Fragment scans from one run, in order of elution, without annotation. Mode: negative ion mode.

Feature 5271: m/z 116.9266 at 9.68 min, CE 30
strong (>30%): 73.0277 116.9266
medium (5-30%): 99.9239
weak (<5%): 59.0119 71.0484 72.0071 74.0228 90.0079 91.0283 99.0069 100.9241

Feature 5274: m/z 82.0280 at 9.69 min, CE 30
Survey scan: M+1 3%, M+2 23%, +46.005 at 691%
strong (>30%): 82.0280
medium (5-30%): 65.9968 66.9575
weak (<5%): 55.9996 64.0174 66.0081 67.9996 77.9864

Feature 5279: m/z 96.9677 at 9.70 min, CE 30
strong (>30%): 78.9572
medium (5-30%): 96.9678

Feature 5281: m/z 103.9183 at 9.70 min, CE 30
strong (>30%): 103.9183
medium (5-30%): 59.0121 72.9913 75.0069
weak (<5%): 64.0175 72.0072 87.9238

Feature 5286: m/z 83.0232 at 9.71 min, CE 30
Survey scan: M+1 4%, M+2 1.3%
strong (>30%): 83.0232
weak (<5%): 66.9575

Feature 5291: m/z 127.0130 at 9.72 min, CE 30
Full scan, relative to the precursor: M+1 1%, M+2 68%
strong (>30%): 82.0280 85.0387 127.0130
medium (5-30%): 58.0281 69.0352 83.0483 84.0437 86.0228

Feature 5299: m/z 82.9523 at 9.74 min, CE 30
strong (>30%): 82.9523
medium (5-30%): 66.9574
weak (<5%): 55.9998 67.9998

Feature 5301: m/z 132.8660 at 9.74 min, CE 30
strong (>30%): 132.8660
medium (5-30%): 65.0127 92.0236 107.0344
weak (<5%): 65.9967 71.0119 81.0440 87.0431 91.0282 106.0392 107.0238 115.0017 115.9188

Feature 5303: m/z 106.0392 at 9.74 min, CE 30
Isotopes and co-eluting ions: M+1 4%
strong (>30%): 106.0392
medium (5-30%): 64.0175 65.0127
weak (<5%): 64.0048 65.9967 87.9234

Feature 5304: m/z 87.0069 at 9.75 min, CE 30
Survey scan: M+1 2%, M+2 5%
strong (>30%): 87.0069
medium (5-30%): 59.0120
weak (<5%): 52.4142 59.8781 60.3707 69.5321 69.5354 75.3938 75.6968 79.5207

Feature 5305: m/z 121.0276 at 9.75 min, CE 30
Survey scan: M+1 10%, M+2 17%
strong (>30%): 121.0276
medium (5-30%): 94.0280
weak (<5%): 65.9968 66.0331 67.0282 79.0282 95.0231 108.0197

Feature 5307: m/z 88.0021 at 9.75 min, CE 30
strong (>30%): 59.0121 71.0120 88.0022
medium (5-30%): 60.9913 72.9912

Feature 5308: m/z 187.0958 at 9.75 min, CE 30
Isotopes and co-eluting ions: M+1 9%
strong (>30%): 99.9239 125.0953 141.8663 159.8769 187.0958
medium (5-30%): 59.0121 61.9865 84.9368 97.0639 99.9472 115.9190 116.9265 126.0988 143.1059 160.0499
weak (<5%): 100.9316 122.8922 123.0793 125.8712 129.9344 133.0389 141.1264 142.9422 143.0690 143.9372 144.9213 145.0495 157.8614 169.0851 175.9398

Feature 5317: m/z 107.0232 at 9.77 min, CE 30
strong (>30%): 65.0127
medium (5-30%): 64.0050 65.9968 107.0236
weak (<5%): 90.0078 91.9187 103.9187

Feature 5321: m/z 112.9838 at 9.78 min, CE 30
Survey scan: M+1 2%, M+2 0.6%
strong (>30%): 68.9939
medium (5-30%): 69.0327 71.0231 72.0071 85.0275 112.9835
weak (<5%): 70.0280 75.8973 84.9889 86.0229

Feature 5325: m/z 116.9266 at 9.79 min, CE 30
strong (>30%): 116.9266
medium (5-30%): 73.0277 99.9239
weak (<5%): 59.0121 68.0394 72.0071 74.0229 74.0309 90.0078 99.0070 100.9242

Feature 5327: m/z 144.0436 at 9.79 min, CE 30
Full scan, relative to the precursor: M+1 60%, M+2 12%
strong (>30%): 144.0437
medium (5-30%): 83.0484 99.0796 101.0589 118.0393
weak (<5%): 88.0711 100.0748 115.9187

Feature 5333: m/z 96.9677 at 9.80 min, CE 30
strong (>30%): 78.9572
medium (5-30%): 96.9678

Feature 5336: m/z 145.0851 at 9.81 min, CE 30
strong (>30%): 99.0796 101.0590 145.0851
medium (5-30%): 83.0484 100.0830 102.0329 102.0541 118.0392
weak (<5%): 59.0122 61.9864 65.0126 81.0327 82.0384 84.0514 100.9317 101.9501 102.0616 105.0438 115.9190 119.0234 127.0744 128.0334

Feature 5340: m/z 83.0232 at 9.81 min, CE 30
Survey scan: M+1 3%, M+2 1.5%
strong (>30%): 83.0232
weak (<5%): 66.9576 68.8661

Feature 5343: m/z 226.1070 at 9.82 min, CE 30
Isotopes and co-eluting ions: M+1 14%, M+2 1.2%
strong (>30%): 115.0746 154.1219 182.1169 226.1069
medium (5-30%): 57.0329 61.9866 85.0274 97.0274 110.0227 111.0309 113.0953 122.8922 123.9002 140.1062 141.9106 155.1255 164.1063 165.9147 182.1531 183.1203 209.1168
weak (<5%): 59.0120 68.0121 84.0436 90.9315 99.0793 122.0950 123.9448 135.9167 136.1110 136.9080 139.1109 152.9194 165.1266 180.1011 183.1372

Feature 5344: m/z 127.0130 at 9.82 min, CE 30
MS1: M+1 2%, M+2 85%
strong (>30%): 82.0280 85.0386 127.0130
medium (5-30%): 58.0279 82.1151 84.0434 86.0230
weak (<5%): 53.0673 53.0698 85.0278

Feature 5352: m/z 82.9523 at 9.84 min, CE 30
strong (>30%): 82.9523
weak (<5%): 66.9574 67.9996

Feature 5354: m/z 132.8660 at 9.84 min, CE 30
strong (>30%): 132.8660
medium (5-30%): 92.0235 107.0344
weak (<5%): 65.0126 65.9966 71.0122 81.0437 87.0431 91.0284 106.0391 107.0236 115.0016 115.9189

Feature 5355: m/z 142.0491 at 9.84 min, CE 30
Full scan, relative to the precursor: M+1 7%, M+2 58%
strong (>30%): 142.0490
medium (5-30%): 85.0277 99.0429 114.0537
weak (<5%): 56.0581 65.9732

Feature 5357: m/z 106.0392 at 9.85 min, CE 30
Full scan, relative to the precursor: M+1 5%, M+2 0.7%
strong (>30%): 106.0392
medium (5-30%): 64.0175 65.0127
weak (<5%): 64.0048 65.9968 66.0079 79.0282 87.9236

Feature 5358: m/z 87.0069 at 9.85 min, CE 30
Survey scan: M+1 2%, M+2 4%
strong (>30%): 87.0069
medium (5-30%): 59.0121 69.5345
weak (<5%): 64.5978 82.1335

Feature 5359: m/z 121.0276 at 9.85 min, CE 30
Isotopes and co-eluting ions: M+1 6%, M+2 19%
strong (>30%): 121.0276
medium (5-30%): 94.0279
weak (<5%): 65.9966 66.0331 67.0283 79.0282 93.0327 95.0230 108.0195

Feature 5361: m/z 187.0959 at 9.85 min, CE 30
strong (>30%): 125.0953 141.8663 159.8769 187.0959
medium (5-30%): 59.0121 61.9866 99.9239 115.9189 116.9267 126.0986 160.0499 169.0850
weak (<5%): 84.9366 97.0639 99.9472 100.9316 122.8925 123.0799 125.0591 125.8715 129.9343 133.0387 141.1266 142.9414 143.1052 143.9372 144.0434 147.9453 157.8611 175.9405

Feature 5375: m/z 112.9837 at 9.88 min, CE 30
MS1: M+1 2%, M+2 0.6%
strong (>30%): 68.9939
medium (5-30%): 69.0327 71.0233 72.0072 85.0276
weak (<5%): 86.0230 96.0071 112.9839

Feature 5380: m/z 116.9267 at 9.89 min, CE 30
strong (>30%): 116.9266
medium (5-30%): 73.0277 99.9239
weak (<5%): 59.0119 71.0485 74.0228 74.0309 90.0079 99.0068 100.9242

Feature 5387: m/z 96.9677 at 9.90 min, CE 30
strong (>30%): 78.9572
medium (5-30%): 96.9678

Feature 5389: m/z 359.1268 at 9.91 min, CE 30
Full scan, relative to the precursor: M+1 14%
strong (>30%): 130.0855 227.1387
medium (5-30%): 89.0049 131.0887 183.1487 184.0415 186.1110 209.1284 228.1417 251.1021 253.1187 271.1288 341.1168 359.1258
weak (<5%): 69.8915 109.0378 112.1495 115.9183 128.0156 137.0338 156.0103 161.2025 181.1327 187.1164 223.1075 225.1221 228.0326 252.1043 315.1367

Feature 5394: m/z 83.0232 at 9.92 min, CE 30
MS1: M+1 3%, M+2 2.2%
strong (>30%): 83.0232
weak (<5%): 66.9573 67.9997

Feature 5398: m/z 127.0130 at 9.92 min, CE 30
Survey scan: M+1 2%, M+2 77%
strong (>30%): 82.0279 85.0390 127.0130
medium (5-30%): 84.0437 86.0229 97.9795 100.0387
weak (<5%): 83.9610

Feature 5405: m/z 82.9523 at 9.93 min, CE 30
strong (>30%): 82.9523
weak (<5%): 66.9574

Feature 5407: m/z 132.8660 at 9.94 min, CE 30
strong (>30%): 132.8660
medium (5-30%): 65.0127 92.0236 107.0344
weak (<5%): 65.9966 68.0234 71.0119 81.0438 91.0284 92.0123 106.0390 107.0237 115.0018 115.9190 131.0599

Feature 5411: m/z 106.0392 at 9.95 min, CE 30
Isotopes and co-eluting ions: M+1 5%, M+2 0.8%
strong (>30%): 106.0392
medium (5-30%): 64.0175 65.0127
weak (<5%): 64.0049 65.9969 79.0285

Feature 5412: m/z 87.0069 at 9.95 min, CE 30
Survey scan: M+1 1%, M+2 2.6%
strong (>30%): 87.0069
weak (<5%): 59.0121

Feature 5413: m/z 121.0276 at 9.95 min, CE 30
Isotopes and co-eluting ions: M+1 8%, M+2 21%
strong (>30%): 121.0276
medium (5-30%): 94.0280
weak (<5%): 65.9966 66.0331 67.0282 79.0284 93.0326 95.0231 108.0198

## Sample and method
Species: Homo sapiens
Treatment: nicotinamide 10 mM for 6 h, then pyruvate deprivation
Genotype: SIRT3 knockdown (shSIRT3)
Strain: RKO
Time: 72 h pyruvate deprivation
Material: colorectal cancer cells
Method: negative mode, HSS T3 reversed phase
Study: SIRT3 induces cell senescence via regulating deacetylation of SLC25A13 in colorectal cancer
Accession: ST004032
